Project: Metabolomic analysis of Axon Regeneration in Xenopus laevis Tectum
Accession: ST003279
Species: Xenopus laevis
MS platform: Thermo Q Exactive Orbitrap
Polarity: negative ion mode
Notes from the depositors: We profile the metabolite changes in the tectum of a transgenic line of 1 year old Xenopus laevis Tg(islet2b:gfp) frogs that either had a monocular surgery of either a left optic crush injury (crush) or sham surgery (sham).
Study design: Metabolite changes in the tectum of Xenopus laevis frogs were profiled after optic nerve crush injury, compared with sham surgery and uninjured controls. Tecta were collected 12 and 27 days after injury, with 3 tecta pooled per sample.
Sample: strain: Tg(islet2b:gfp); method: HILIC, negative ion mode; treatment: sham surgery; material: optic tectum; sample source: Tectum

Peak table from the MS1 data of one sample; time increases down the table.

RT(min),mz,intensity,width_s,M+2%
7.39,189.9311,4.6e3,15,-
7.39,204.9438,2.8e3,9,-
7.39,296.8906,2.0e3,14,-
7.39,167.9311,1.9e3,14,-
7.39,135.9700,1.7e3,19,-
7.39,181.9758,1.6e3,9,-
7.39,171.8704,1.5e3,13,-
7.39,235.9261,1.3e3,9,-
7.39,260.9165,1.3e3,7,-
7.39,140.9850,1.1e3,8,-
7.41,164.8354,3.0e4,7,-
7.41,172.8672,9.6e3,17,-
7.41,180.8991,8.3e3,5,-
7.41,158.8458,6.8e3,5,-
7.41,258.9162,5.8e3,5,-
7.41,174.9555,5.3e3,10,-
7.41,127.0003,4.0e3,5,-
7.41,326.9037,3.5e3,9,-
7.41,166.8324,3.4e3,9,-
7.41,248.8872,2.9e3,18,-
7.41,126.8800,2.9e3,8,-
7.41,146.9377,2.9e3,9,-
7.41,257.9192,2.2e3,14,-
7.41,230.8999,2.0e3,17,-
7.41,452.9234,1.9e3,27,-
7.41,179.9022,1.9e3,14,-
7.41,192.9284,1.7e3,8,-
7.41,174.8643,1.6e3,9,-
7.41,168.8748,1.6e3,9,-
7.41,128.8770,1.6e3,7,-
7.41,214.1347,1.6e3,9,-
7.41,247.8903,1.6e3,9,-
7.46,190.9280,1.1e4,7,-
7.46,94.9239,7.7e3,8,-
7.46,107.9927,3.4e3,9,-
7.46,87.7308,1.3e3,8,-
7.50,87.7303,1.3e3,29,-
7.53,180.9725,2.6e4,4,-
7.53,208.0644,2.0e4,4,-
7.53,128.9586,1.0e4,4,-
7.55,789.5378,1.5e3,9,-
7.60,158.9903,3.1e3,10,-
7.60,87.7236,1.4e3,23,-
7.60,87.7215,1.2e3,21,-
7.62,132.8669,2.1e4,4,-
7.62,208.0644,2.0e4,6,-
7.62,164.8354,1.8e4,8,-
7.62,92.0058,1.2e4,4,-
7.62,82.9529,1.1e4,3,-
7.62,170.8702,1.1e4,7,-
7.62,190.9280,8.7e3,4,-
7.62,170.9436,7.2e3,10,-
7.62,104.9527,6.8e3,3,-
7.62,210.0614,6.7e3,7,-
7.62,218.0933,6.4e3,4,-
7.62,92.9268,5.6e3,5,-
7.62,93.0067,5.6e3,7,-
7.62,235.0836,4.8e3,16,-
7.62,84.9500,3.9e3,5,-
7.62,89.0232,3.7e3,5,-
7.62,137.0082,3.1e3,6,-
7.62,789.5055,2.0e3,6,-
7.62,75.0075,1.3e3,6,-
7.64,228.9028,2.1e3,10,-
7.64,196.0723,2.0e3,14,-
7.64,789.5262,1.8e3,31,-
7.64,214.1347,1.3e3,8,-
7.67,173.0907,5.8e3,10,-
7.67,196.9466,3.8e3,20,-
7.67,209.0677,3.2e3,16,-
7.67,161.8417,2.4e3,17,-
7.67,146.9377,2.1e3,12,-
7.74,146.9651,2.2e3,14,-
7.79,105.0181,3.4e3,7,-
7.79,240.9287,2.2e3,16,-
7.79,332.9223,1.9e3,20,-
7.79,150.9407,1.3e3,18,-
7.81,208.0644,3.0e4,4,-
7.81,164.8354,2.7e4,4,-
7.81,134.8639,2.4e4,6,-
7.81,248.9606,1.6e4,4,-
7.81,190.9279,1.3e4,5,-
7.81,170.8701,1.2e4,3,-
7.81,136.8621,1.1e4,4,-
7.81,170.9435,9.9e3,4,-
7.81,210.0614,9.3e3,4,-
7.81,238.9316,8.2e3,5,-
7.81,218.0932,7.3e3,4,-
7.81,316.9482,6.5e3,4,-
7.81,174.9554,6.2e3,5,-
7.81,158.8458,5.6e3,8,-
7.81,136.8610,5.2e3,3,-
7.81,286.0812,3.8e3,3,-
7.81,155.8733,3.6e3,18,-
7.81,208.9343,3.3e3,5,-
7.81,119.9459,3.3e3,3,-
7.81,127.0002,3.1e3,14,-
7.81,306.9195,3.0e3,9,-
7.81,137.0082,3.0e3,6,-
7.81,169.8732,2.7e3,5,-
7.81,242.9436,2.6e3,3,-
7.81,221.0527,2.1e3,14,-
7.81,135.9700,1.6e3,13,-
7.81,87.7278,1.2e3,14,-
7.83,102.9556,1.1e4,3,-
7.83,92.0058,7.8e3,6,-
7.95,82.9707,2.0e4,4,-
7.95,164.8354,1.9e4,5,-
7.95,208.0643,1.9e4,4,-
7.95,132.8669,1.5e4,5,-
7.95,82.9529,1.2e4,4,-
7.95,105.0182,9.7e3,4,-
7.95,170.8702,6.7e3,5,-
7.95,210.0614,6.4e3,4,-
7.95,92.9268,6.2e3,8,-
7.95,104.9527,6.2e3,6,-
7.95,172.8672,5.0e3,5,-
7.95,136.8621,4.9e3,5,-
7.95,84.9499,4.1e3,10,-
7.95,164.9468,3.4e3,8,-
7.95,87.7294,1.3e3,6,-
7.95,87.7268,1.3e3,24,-
7.97,87.7268,1.5e3,22,-
8.00,87.7255,1.5e3,9,-
8.04,789.5135,1.7e3,13,-
8.04,87.7243,1.4e3,16,-
8.06,134.8641,1.8e4,6,-
8.06,248.9606,1.5e4,7,-
8.06,174.9554,6.9e3,6,-
8.06,154.9179,5.3e3,18,-
8.06,316.9482,5.3e3,8,-
8.06,235.0836,4.9e3,6,-
8.06,137.0081,4.0e3,5,-
8.06,258.9161,3.8e3,5,-
8.06,172.9407,3.4e3,5,-
8.09,136.8621,9.2e3,7,-
8.09,240.9287,1.7e3,10,-
8.11,180.9725,3.2e4,7,-
8.11,208.0643,2.7e4,4,-
8.11,208.9343,5.9e3,14,-
8.11,228.9027,4.3e3,7,-
8.11,256.0496,4.1e3,17,-
8.11,286.0812,4.1e3,10,-
8.11,159.8443,2.7e3,14,-
8.11,296.8906,1.3e3,16,-
8.18,132.8669,2.5e4,4,-
8.18,80.9736,1.3e4,8,-
8.18,134.8647,9.1e3,4,-
8.18,128.9586,9.0e3,5,-
8.18,180.8990,4.4e3,15,-
8.20,87.7291,1.6e3,12,-
8.20,789.5466,1.4e3,12,-
8.21,210.9314,2.0e3,8,-
8.25,87.7302,1.5e3,10,-
8.26,134.8639,2.7e4,5,-
8.26,170.8702,1.7e4,6,-
8.26,248.9606,1.7e4,4,-
8.26,190.9280,1.6e4,6,-
8.26,128.9586,1.5e4,3,-
8.26,134.8651,1.4e4,5,-
8.26,158.8459,1.4e4,6,-
8.26,172.8672,1.3e4,5,-
8.26,102.9557,1.2e4,5,-
8.26,170.9436,1.2e4,7,-
8.26,166.8325,9.2e3,4,-
8.26,210.0615,8.9e3,4,-
8.26,136.8621,8.6e3,6,-
8.26,174.9555,8.4e3,5,-
8.26,238.9317,7.7e3,5,-
8.26,316.9481,7.4e3,6,-
8.26,235.0836,7.4e3,7,-
8.26,189.9311,6.4e3,6,-
8.26,127.0003,5.9e3,6,-
8.26,129.9748,5.7e3,6,-
8.26,218.0933,5.5e3,8,-
8.26,258.9161,4.9e3,7,-
8.26,119.9459,4.7e3,6,-
8.26,248.8872,4.3e3,7,-
8.26,215.0326,4.1e3,4,-
8.26,113.9879,4.0e3,20,-
8.26,126.8800,3.8e3,4,-
8.26,196.9465,3.7e3,13,-
8.26,384.9359,3.5e3,19,-
8.26,230.8999,3.4e3,5,-
8.26,306.9195,3.4e3,6,-
8.26,187.8605,3.4e3,4,-
8.26,182.8961,3.3e3,4,-
8.26,240.9288,3.3e3,5,-
8.26,242.9436,3.2e3,6,-
8.26,255.8222,3.2e3,4,-
8.26,155.8733,2.7e3,19,-
8.26,118.9297,2.5e3,8,-
8.26,232.9349,2.5e3,18,-
8.26,332.9224,2.5e3,18,-
8.26,128.8771,2.1e3,4,-
8.26,179.9022,2.0e3,12,-
8.26,421.2271,1.9e3,8,-
8.26,452.9234,1.9e3,6,-
8.26,150.9407,1.7e3,14,-
8.26,254.9171,1.6e3,16,-
